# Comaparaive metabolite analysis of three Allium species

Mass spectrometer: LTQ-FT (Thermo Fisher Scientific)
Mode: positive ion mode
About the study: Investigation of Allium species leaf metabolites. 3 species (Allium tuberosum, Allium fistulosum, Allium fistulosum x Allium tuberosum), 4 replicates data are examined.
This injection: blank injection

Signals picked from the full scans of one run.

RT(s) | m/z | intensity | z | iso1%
2715 | 463.131 | 5.6e5 | - | -
2717 | 389.116 | 5.2e4 | - | -
2724 | 391.109 | 1.1e5 | - | -
2726 | 463.131 | 5.5e5 | 1 | 27
2726 | 380.034 | 2.1e5 | - | -
2728 | 556.173 | 6.0e4 | - | -
2734 | 235.181 | 6.1e5 | - | -
2738 | 390.112 | 1.9e5 | - | -
2739 | 235.181 | 7.4e5 | - | -
2751 | 463.131 | 6.3e5 | - | -
2751 | 469.354 | 7.2e4 | - | -
2752 | 810.902 | 8.9e4 | - | -
2754 | 380.034 | 2.1e5 | - | -
2754 | 236.184 | 9.6e4 | - | -
2767 | 464.131 | 1.6e5 | - | -
2775 | 235.181 | 7.1e5 | 1 | 16
2775 | 389.112 | 6.2e5 | 1 | 31
2780 | 391.109 | 1.1e5 | - | -
2782 | 389.116 | 6.0e4 | - | -
2791 | 1101.698 | 9.9e4 | 1 | 69
2795 | 390.112 | 1.8e5 | - | -
2800 | 465.128 | 1.3e5 | - | -
2802 | 380.034 | 2.2e5 | 1 | 20
2808 | 465.128 | 1.3e5 | - | -
2808 | 391.109 | 1.1e5 | - | -
2808 | 377.041 | 9.1e4 | - | -
2810 | 380.033 | 2.6e5 | - | -
2810 | 810.400 | 1.1e5 | 1 | 39
2810 | 376.042 | 6.4e4 | 1 | 16
2811 | 235.181 | 6.6e5 | - | -
2811 | 609.292 | 1.4e5 | - | -
2817 | 463.131 | 6.4e5 | - | -
2817 | 463.125 | 8.2e4 | - | -
2819 | 380.034 | 2.3e5 | - | -
2823 | 235.181 | 7.0e5 | - | -
2830 | 379.039 | 1.2e5 | - | -
2830 | 480.158 | 7.9e4 | - | -
2832 | 236.184 | 1.2e5 | - | -
2834 | 235.181 | 6.1e5 | 1 | 16
2838 | 235.181 | 7.9e5 | 1 | 12
2840 | 609.292 | 1.4e5 | - | -
2842 | 469.355 | 6.9e4 | - | -
2844 | 235.181 | 7.4e5 | - | -
2844 | 380.034 | 2.6e5 | 1 | 17
2844 | 463.125 | 7.5e4 | - | -
2851 | 463.125 | 8.7e4 | 1 | 33
2851 | 376.032 | 8.6e4 | - | -
2851 | 235.178 | 5.8e4 | - | -
2859 | 235.181 | 8.1e5 | 1 | 15
2859 | 376.038 | 7.6e5 | - | -
2859 | 380.033 | 2.6e5 | 1 | 19
2859 | 379.039 | 1.2e5 | - | -
2866 | 380.033 | 2.7e5 | - | -
2870 | 379.039 | 1.3e5 | - | -
2874 | 235.181 | 8.0e5 | 1 | 13
2880 | 379.039 | 1.1e5 | - | -
2881 | 463.137 | 5.9e4 | - | -
2887 | 235.181 | 7.3e5 | - | -
2887 | 379.040 | 1.1e5 | - | -
2889 | 380.033 | 2.6e5 | - | -
2891 | 235.181 | 8.6e5 | 1 | 14
2893 | 380.034 | 2.5e5 | - | -
2893 | 539.148 | 6.5e4 | - | -
2895 | 376.042 | 5.7e4 | - | -
2899 | 465.128 | 1.3e5 | - | -
2900 | 537.151 | 3.0e5 | - | -
2906 | 376.039 | 8.2e5 | - | -
2906 | 463.125 | 8.9e4 | - | -
2908 | 235.181 | 8.3e5 | - | -
2908 | 463.132 | 7.0e5 | 1 | 28
2908 | 376.033 | 9.6e4 | - | -
2916 | 568.193 | 8.0e4 | 1 | 12
2921 | 235.181 | 8.5e5 | 1 | 14
2923 | 609.292 | 1.5e5 | 1 | 30
2923 | 376.043 | 6.5e4 | - | -
2940 | 537.143 | 6.3e4 | - | -
2940 | 381.036 | 6.1e4 | - | -
2944 | 376.039 | 8.3e5 | - | -
2946 | 380.033 | 2.8e5 | - | -
2946 | 538.150 | 9.8e4 | - | -
2946 | 463.125 | 9.2e4 | 1 | 26
2948 | 235.181 | 8.9e5 | 1 | 15
2948 | 463.138 | 5.4e4 | - | -
2950 | 810.401 | 1.0e5 | - | -
2952 | 465.128 | 1.4e5 | 1 | 14
2955 | 376.043 | 6.3e4 | 1 | 16
2957 | 379.040 | 1.2e5 | - | -
2959 | 235.181 | 8.3e5 | - | -
2965 | 235.181 | 8.7e5 | - | -
2965 | 379.039 | 1.2e5 | - | -
2969 | 380.033 | 2.9e5 | - | -
2969 | 463.125 | 9.1e4 | - | -
2969 | 612.169 | 5.7e4 | - | -
2971 | 235.181 | 8.9e5 | - | -
2971 | 685.190 | 6.1e4 | 1 | 60
2978 | 379.039 | 1.2e5 | - | -
2980 | 235.181 | 8.8e5 | - | -
2984 | 463.126 | 8.3e4 | - | -
2989 | 403.233 | 7.6e4 | - | -
2989 | 378.029 | 5.5e4 | - | -
